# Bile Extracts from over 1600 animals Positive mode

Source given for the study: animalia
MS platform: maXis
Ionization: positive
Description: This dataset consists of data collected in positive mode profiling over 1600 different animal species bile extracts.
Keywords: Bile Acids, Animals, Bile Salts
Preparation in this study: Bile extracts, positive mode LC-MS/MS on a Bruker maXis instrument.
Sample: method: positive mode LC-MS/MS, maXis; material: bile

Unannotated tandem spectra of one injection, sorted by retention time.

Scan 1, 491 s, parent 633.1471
633.147	100
361.021	2
358.067	2
357.065	6
356.067	3
355.068	3
301.058	4
300.064	2
299.059	3
287.004	3
285.009	3
225.048	3
224.063	2
223.063	3

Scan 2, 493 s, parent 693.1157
693.116	100
477.004	1
421.990	2
420.992	4
419.996	2
418.998	2
225.057	2
225.044	2
223.065	2
184.076	7
169.049	1
168.057	1
167.055	4
149.045	2

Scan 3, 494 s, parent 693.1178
693.117	100
691.117	1
420.990	2
419.981	1
419.004	2
417.035	2
355.071	1
301.058	2
300.069	2
299.058	2
223.066	2
185.077	5
184.073	27
167.056	2

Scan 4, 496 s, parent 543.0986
543.101	100
485.267	5
302.053	3
301.055	3
256.265	5
228.031	3
227.041	6
226.056	6
226.024	3
225.043	15
224.059	4
223.061	6
184.078	5
104.111	5

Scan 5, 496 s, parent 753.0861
753.087	100
610.987	3
554.989	2
536.966	2
476.995	2
414.268	4
413.264	18
301.144	2
299.056	2
239.096	3
223.066	3
184.075	40
167.061	3
146.984	6

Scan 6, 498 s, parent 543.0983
543.099	100
311.284	3
300.071	3
299.054	4
265.274	3
229.035	3
227.039	4
226.047	4
225.046	7
224.063	2
223.059	3
184.071	4
135.006	3
104.111	2

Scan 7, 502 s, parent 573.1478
573.148	100
570.533	6
361.030	7
301.065	6
300.060	10
299.054	13
264.265	5
239.072	9
237.075	7
227.036	7
224.058	6
223.067	6
184.078	7
167.059	6

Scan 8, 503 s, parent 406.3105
406.307	100
379.324	3
378.311	11
198.093	6
196.075	7
184.072	7
183.065	6
183.033	3
182.082	3
180.081	3
169.085	3
168.085	7
143.075	2
130.067	7

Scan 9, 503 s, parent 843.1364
843.135	100
787.491	4
785.455	5
782.562	4
782.511	4
663.505	7
662.487	4
661.483	8
599.498	3
577.519	3
223.062	4
185.078	5
184.074	71
146.986	9

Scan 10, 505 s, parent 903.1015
903.102	100
832.580	9
773.483	4
721.532	4
670.962	4
650.539	5
649.486	5
627.538	4
550.011	4
325.001	10
315.012	4
223.075	4
184.073	26
146.985	5

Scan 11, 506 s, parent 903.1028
903.104	100
901.153	4
901.101	3
832.586	5
782.563	4
721.528	5
649.527	4
536.934	3
490.045	3
341.311	3
325.009	4
299.062	5
184.073	22
146.987	9

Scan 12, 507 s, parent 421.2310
419.285	10
322.141	10
321.140	78
321.063	9
244.177	8
238.069	10
221.056	94
203.047	20
184.075	11
167.041	8
149.024	11
146.986	100
120.972	24
119.916	8

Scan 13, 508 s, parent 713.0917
711.130	23
652.467	22
609.972	19
608.985	51
535.967	22
534.959	26
529.471	20
528.469	32
475.004	19
418.997	21
299.056	36
239.099	42
184.074	64
167.055	100

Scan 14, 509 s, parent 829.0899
829.093	47
827.103	30
773.511	5
649.522	6
645.499	5
627.542	3
185.074	5
184.074	100
146.984	12

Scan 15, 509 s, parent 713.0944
711.138	38
710.136	32
608.984	47
534.972	44
528.479	36
300.062	23
299.063	34
264.268	25
239.096	65
225.043	36
184.074	48
167.056	100
149.048	36
146.985	32

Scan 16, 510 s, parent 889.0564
889.061	100
887.070	87
886.916	7
886.860	7
886.579	7
761.470	12
755.104	6
753.051	6
637.467	7
628.530	8
627.540	12
341.307	14
184.075	23
167.035	7

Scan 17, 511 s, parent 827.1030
827.102	28
645.504	3
641.489	5
185.079	5
184.074	100
146.985	7

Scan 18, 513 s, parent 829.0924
829.090	33
827.541	4
827.101	24
773.506	5
767.457	4
650.527	4
649.515	12
644.473	8
643.471	19
643.416	4
621.494	4
185.074	5
184.075	100
146.983	19

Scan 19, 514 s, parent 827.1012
827.103	100
824.568	2
768.465	2
767.447	2
765.499	2
644.465	2
643.468	7
641.511	2
535.963	2
185.076	3
184.073	27
167.056	3
146.984	5
140.068	2

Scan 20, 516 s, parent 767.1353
767.135	100
709.175	1
708.164	1
707.168	2
477.001	1
475.998	1
474.998	1
420.991	2
419.993	1
418.993	2
299.060	1
223.063	2
184.073	4
167.057	2

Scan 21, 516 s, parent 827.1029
827.102	100
824.578	1
768.469	1
767.460	2
644.471	2
643.467	6
551.015	1
536.962	1
299.061	2
239.097	1
185.078	1
184.074	19
167.058	2
146.984	4

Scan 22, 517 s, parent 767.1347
767.135	100
491.046	1
476.999	2
476.004	1
420.989	2
419.993	2
418.991	2
357.065	1
299.063	2
225.058	1
224.063	1
223.064	2
184.075	6
167.056	3

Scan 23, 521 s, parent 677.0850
677.088	100
675.503	3
417.027	3
299.069	2
227.043	2
226.958	2
226.048	4
225.067	3
225.045	4
224.066	3
223.065	5
200.955	6
200.920	2
184.078	15

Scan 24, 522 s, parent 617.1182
617.117	100
615.566	3
614.565	5
614.499	2
357.064	2
302.063	3
301.063	6
300.056	4
299.055	5
227.036	2
226.046	3
225.045	3
224.066	2
223.063	3

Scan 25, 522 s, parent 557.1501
557.153	100
554.539	2
361.023	2
357.049	2
304.027	2
302.060	2
301.061	6
300.075	2
299.048	3
287.004	2
234.127	2
225.050	3
223.069	2
216.911	2

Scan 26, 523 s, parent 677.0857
677.087	100
675.552	3
675.462	3
674.466	2
617.134	2
417.044	3
417.010	2
415.030	3
264.268	3
225.058	4
223.063	3
200.950	8
184.076	20
167.063	4

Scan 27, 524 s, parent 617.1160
617.115	100
615.569	3
614.568	4
358.060	2
357.054	2
356.068	2
355.053	2
301.059	6
300.065	3
299.063	5
227.038	3
226.046	1
225.041	2
223.063	5

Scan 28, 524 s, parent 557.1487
557.149	100
555.503	3
554.539	3
361.022	3
360.991	2
301.049	9
287.004	3
262.236	3
225.041	5
223.059	5
217.092	4
216.929	2
189.067	2
184.896	4

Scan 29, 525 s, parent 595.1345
418.990	7
356.067	10
355.066	29
301.058	15
300.061	26
299.060	100
285.008	12
283.029	6
281.048	10
227.036	5
226.044	7
225.043	34
224.062	5
223.063	21

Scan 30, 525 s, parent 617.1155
617.116	100
358.069	1
357.070	2
356.070	1
355.072	1
302.057	1
301.057	3
300.062	2
299.058	3
227.036	1
226.041	1
225.050	2
224.063	1
223.064	2

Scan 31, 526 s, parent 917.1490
917.153	100
783.564	3
782.562	4
723.491	2
416.040	2
357.061	2
355.062	3
299.060	2
239.093	3
225.050	2
223.062	2
184.073	2
167.058	2
146.982	3

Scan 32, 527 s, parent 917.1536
917.154	100
915.204	3
915.148	2
782.582	4
782.539	2
777.516	3
355.066	2
299.069	3
239.094	3
225.044	3
224.062	2
223.067	5
167.055	2
146.985	5

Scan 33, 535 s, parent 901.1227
901.123	100
625.038	1
624.041	1
610.979	1
537.969	1
536.962	3
535.972	2
534.970	1
355.070	1
299.063	1
239.092	1
225.040	2
169.053	1
167.055	2

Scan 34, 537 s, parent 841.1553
841.155	100
783.187	2
782.189	2
781.189	2
565.069	1
476.996	1
476.002	2
355.069	1
299.057	2
239.095	1
225.045	1
223.064	1
184.074	1
167.058	2

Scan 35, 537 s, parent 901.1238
901.121	100
842.155	1
625.035	2
624.042	2
536.950	1
535.960	2
534.963	2
357.065	2
355.072	2
300.068	1
299.063	2
239.094	1
223.069	1
167.060	2

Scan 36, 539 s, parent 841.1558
841.156	100
782.196	1
781.188	1
476.999	1
476.002	1
420.993	1
359.029	1
357.069	1
356.069	2
355.071	2
299.066	1
223.064	1
167.056	1
149.046	1

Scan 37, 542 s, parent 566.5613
566.562	100
564.548	3

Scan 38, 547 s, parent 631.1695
631.169	100
560.257	2
360.021	2
358.066	3
357.071	5
356.058	2
355.066	3
301.057	5
300.063	2
299.059	7
286.998	3
285.008	5
225.052	4
223.068	5

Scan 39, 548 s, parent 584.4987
584.498	100
582.586	5
581.585	7
581.439	3
581.410	2
580.576	2
564.538	2
494.406	2
420.987	4
264.271	8
239.090	2
169.047	3
168.057	2
167.058	3

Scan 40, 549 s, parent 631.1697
631.171	100
629.621	3
629.510	4
628.566	4
560.261	3
362.038	4
361.034	4
359.023	4
357.059	3
301.056	9
300.061	6
285.007	6
227.046	3
167.062	4

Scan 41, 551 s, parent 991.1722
991.174	100
989.269	2
989.176	3
988.177	2
415.029	2
359.025	3
357.074	2
356.058	2
355.068	3
299.047	2
240.094	2
239.092	3
225.044	2
167.054	3

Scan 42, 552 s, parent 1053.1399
1053.139	100
1051.141	87
1050.218	3
299.062	3

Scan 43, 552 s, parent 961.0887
961.090	100
828.553	13
769.485	13
670.958	7
645.495	9
357.065	7
301.060	7
300.061	7
299.048	11
241.088	7
239.093	12
223.063	8
167.060	11
146.981	10

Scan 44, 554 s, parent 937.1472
934.192	22
608.989	24
534.967	21
475.007	23
420.983	19
418.995	48
359.029	26
356.069	19
355.072	30
300.062	20
299.061	61
239.096	100
225.044	26
167.057	83

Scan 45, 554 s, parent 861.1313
859.185	24
858.163	17
683.004	18
670.955	18
668.958	46
594.936	18
534.969	30
418.991	20
355.065	17
299.059	48
239.095	87
225.044	27
184.073	40
167.058	100

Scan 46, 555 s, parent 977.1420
977.143	100
975.146	98

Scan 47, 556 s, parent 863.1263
860.181	24
859.192	23
669.958	31
668.964	34
534.965	49
418.994	36
415.037	22
359.033	26
355.072	36
299.062	57
239.095	80
225.043	46
223.068	35
167.058	100

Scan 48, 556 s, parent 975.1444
975.143	100
973.152	1
778.533	1
641.062	1
610.993	1
534.957	1
359.024	1
356.064	1
355.068	1
299.060	1
240.100	1
239.096	2
167.059	1
149.046	1

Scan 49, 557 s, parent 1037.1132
1037.110	100
1035.119	90
1034.878	5
1034.116	3
299.066	3
223.065	4

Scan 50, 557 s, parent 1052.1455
1052.143	100
1050.304	2
1050.218	3
1050.176	3
1050.093	3
1049.252	4
1049.185	2
1049.136	3
779.551	3
778.540	9
719.467	3
184.076	3
167.056	5
149.051	2

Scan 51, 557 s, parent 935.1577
933.192	100
932.184	67
931.206	46
608.990	40
534.965	33
475.005	34
418.999	44
359.027	32
355.069	47
299.061	60
240.095	29
239.096	99
225.042	26
167.056	77

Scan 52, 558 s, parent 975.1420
975.143	100
625.040	2
610.992	1
608.992	1
536.970	1
535.980	1
534.969	1
357.060	2
356.069	2
355.069	2
299.060	2
239.095	2
223.064	1
167.058	2

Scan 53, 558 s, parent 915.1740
915.175	100
913.172	1
779.539	2
778.534	2
476.999	1
475.003	1
357.062	1
355.066	1
300.061	1
299.066	2
239.096	2
223.064	1
167.056	2
146.984	2

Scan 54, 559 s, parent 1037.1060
1037.105	100
1035.116	100
1034.926	5
829.557	6

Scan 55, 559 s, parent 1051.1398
1051.143	100
1049.233	5
1049.193	5
1049.115	3
915.173	5
779.537	7
778.540	11
778.487	4
719.450	6
299.066	3
240.105	3
239.092	5
184.075	4
167.058	5

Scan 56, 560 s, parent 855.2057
855.207	100
671.501	2
373.093	1
371.098	1
359.026	2
357.065	3
356.065	3
355.068	4
300.062	1
299.060	2
285.011	1
223.062	1
184.074	3
146.984	1

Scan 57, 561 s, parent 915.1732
915.174	100
779.535	3
778.535	6
719.455	3
595.470	3
415.038	1
360.025	2
357.068	2
356.068	2
355.074	3
239.088	2
223.061	2
167.058	3
146.983	4

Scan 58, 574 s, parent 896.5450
830.560	22
829.555	33
828.555	100
771.488	17
770.482	25
769.484	92
769.387	13
647.498	15
646.490	46
646.406	8
645.483	85
184.073	22
146.984	64
145.104	8

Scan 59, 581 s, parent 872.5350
806.539	13
805.546	57
804.547	100
747.486	7
746.470	27
745.474	77
745.348	6
623.496	11
622.482	24
621.484	100
600.504	7
599.505	18
313.267	10
146.983	63

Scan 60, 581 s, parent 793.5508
793.546	6
783.566	6
782.564	13
778.523	4
746.476	4
745.479	9
733.475	6
719.446	3
622.475	4
621.477	8
609.479	5
185.075	5
184.074	100
146.981	8

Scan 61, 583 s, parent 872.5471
806.546	17
805.547	55
804.549	100
747.490	13
746.483	35
745.475	77
623.514	11
622.483	39
621.487	95
621.371	8
600.507	9
599.506	17
313.272	9
146.980	47

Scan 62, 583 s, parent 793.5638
793.561	6
783.577	5
782.570	12
778.534	5
746.487	4
745.478	9
733.476	6
622.473	4
621.487	9
609.482	7
185.081	7
184.075	100
146.983	11

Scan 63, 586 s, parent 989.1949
989.192	100
490.045	3
474.982	3
371.077	3
360.033	5
359.029	6
358.064	3
357.064	5
356.063	3
355.063	4
300.043	3
299.061	5
223.068	3
167.059	5

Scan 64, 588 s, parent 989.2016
989.200	100
489.047	2
429.084	3
374.088	3
373.089	3
371.101	2
359.024	6
356.070	2
355.068	7
299.057	5
241.105	2
239.100	7
223.060	3
167.056	6

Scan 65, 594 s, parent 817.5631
806.568	12
805.553	32
804.551	52
771.500	15
746.490	10
745.477	20
648.502	10
647.495	21
622.479	9
621.480	12
184.075	100
154.144	13
153.142	29
146.986	22

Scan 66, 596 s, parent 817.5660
806.559	9
805.550	18
804.549	31
804.488	15
771.502	9
769.488	9
745.480	20
648.502	9
647.496	14
645.486	12
621.486	19
184.073	100
153.144	12
146.985	19

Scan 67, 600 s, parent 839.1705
839.175	100
359.027	13
357.068	13
356.071	9
355.073	15
301.053	9
300.060	19
299.061	15
225.041	10
224.069	9
223.064	14
184.074	55
184.045	12
146.983	13

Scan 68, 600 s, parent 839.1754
839.177	100
359.022	7
357.065	18
356.071	14
355.071	18
300.064	7
299.059	15
227.037	6
225.048	11
224.066	9
185.078	18
184.073	77
167.054	6
146.981	10

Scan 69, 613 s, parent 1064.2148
1064.225	100
490.063	3
420.990	3
417.046	5
372.092	3
371.104	4
359.025	5
357.058	8
356.077	6
355.069	5
299.064	4
239.095	5
226.040	3
224.068	5

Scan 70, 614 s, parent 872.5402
806.553	14
805.555	49
804.553	100
747.482	8
746.489	26
746.435	10
745.477	56
623.486	7
622.487	38
622.421	7
621.485	77
599.503	12
313.269	7
146.984	54

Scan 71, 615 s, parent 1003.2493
1003.249	100
446.122	5
429.092	6
373.091	6
372.098	6
371.097	8
360.026	5
359.024	8
357.073	7
356.070	12
355.070	21
299.061	12
224.069	5
223.065	5

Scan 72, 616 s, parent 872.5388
806.561	13
805.556	42
804.553	100
804.429	9
747.475	12
746.477	33
745.474	57
623.494	9
622.487	35
621.486	73
600.507	12
599.501	14
313.276	12
146.984	58

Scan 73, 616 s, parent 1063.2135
1063.213	100
475.008	9
431.062	5
430.090	5
373.083	5
359.038	6
357.062	6
355.062	12
355.003	5
344.986	7
299.066	6
239.101	6
168.049	5
167.061	4

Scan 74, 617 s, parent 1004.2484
1004.250	100
804.539	8
431.075	5
373.089	7
372.093	6
371.092	4
361.025	5
360.030	5
357.069	9
356.075	7
355.066	13
301.051	4
299.051	5
167.056	4

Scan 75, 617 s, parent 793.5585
783.574	6
782.570	14
780.553	12
746.484	7
745.473	12
733.484	7
721.489	5
721.465	5
622.497	5
621.482	11
609.475	5
185.077	5
184.074	100
146.983	12

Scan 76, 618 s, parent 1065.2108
1065.216	92
1063.220	100
1063.028	6
804.530	3
356.062	3
184.081	3

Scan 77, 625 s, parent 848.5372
782.555	17
781.564	36
780.555	100
780.450	14
778.541	18
722.479	29
721.482	54
721.426	29
599.493	11
598.480	24
597.478	46
595.463	11
575.493	20
146.985	97

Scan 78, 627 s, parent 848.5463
782.564	13
781.562	36
780.554	100
779.532	10
723.476	8
722.479	23
721.481	51
599.497	7
598.508	17
597.485	53
595.466	9
576.505	12
575.503	22
146.984	89

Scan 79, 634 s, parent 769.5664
766.557	4
766.521	3
758.578	7
754.529	3
721.483	4
597.490	7
185.076	4
184.075	100
146.985	10

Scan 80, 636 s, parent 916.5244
914.199	68
913.198	39
913.096	15
782.541	14
781.556	36
780.552	100
723.490	13
721.478	32
721.413	20
598.483	17
597.490	25
597.455	20
575.492	15
146.981	37

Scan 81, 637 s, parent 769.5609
767.533	4
766.534	5
758.567	5
721.471	6
597.490	5
185.079	5
184.075	100
146.984	13

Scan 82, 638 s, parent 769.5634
766.535	4
759.572	3
758.577	7
754.539	4
721.475	5
598.490	4
597.478	3
185.077	6
184.075	100
146.985	12

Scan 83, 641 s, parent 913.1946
913.197	100
781.565	22
781.521	17
780.553	52
721.481	32
597.493	27
575.503	13
357.069	19
355.072	26
300.064	12
299.064	19
299.046	15
184.074	26
146.986	43

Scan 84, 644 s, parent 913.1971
913.200	100
781.557	23
781.514	12
780.555	45
722.475	13
721.483	19
598.487	13
597.488	17
357.063	15
355.068	21
299.056	12
223.068	13
184.077	24
146.981	29

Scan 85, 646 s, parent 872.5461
806.578	15
806.513	15
805.558	39
804.563	100
804.419	12
746.482	26
745.481	57
622.495	26
621.487	83
599.513	14
489.238	12
298.151	21
184.077	33
146.986	45

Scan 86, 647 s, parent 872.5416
806.543	10
805.554	58
804.554	95
746.475	26
745.479	64
623.494	15
622.483	24
621.487	100
599.505	23
314.287	9
313.282	14
298.162	23
184.072	34
146.985	58

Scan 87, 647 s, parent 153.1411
153.143	100
125.111	10
96.082	8

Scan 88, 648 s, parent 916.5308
914.206	32
914.080	9
913.202	32
913.115	8
782.582	15
781.556	52
780.552	100
722.460	17
721.481	52
598.471	22
597.481	36
576.517	6
575.512	15
146.984	47

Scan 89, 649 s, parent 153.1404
153.141	100
151.085	4
125.110	10
116.050	5
112.088	5
111.097	9
97.080	4

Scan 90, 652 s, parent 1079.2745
1079.277	90
1077.274	100
429.090	8
374.107	5
373.101	7
372.090	6
371.102	8
357.068	10
356.072	10
355.073	8
355.054	6
301.061	5
299.060	5
184.066	5

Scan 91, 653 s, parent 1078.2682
1078.271	100
780.569	6
430.095	8
429.093	12
373.109	12
372.107	6
371.099	12
359.025	6
357.071	12
356.073	16
355.069	22
301.061	7
300.064	7
299.061	15
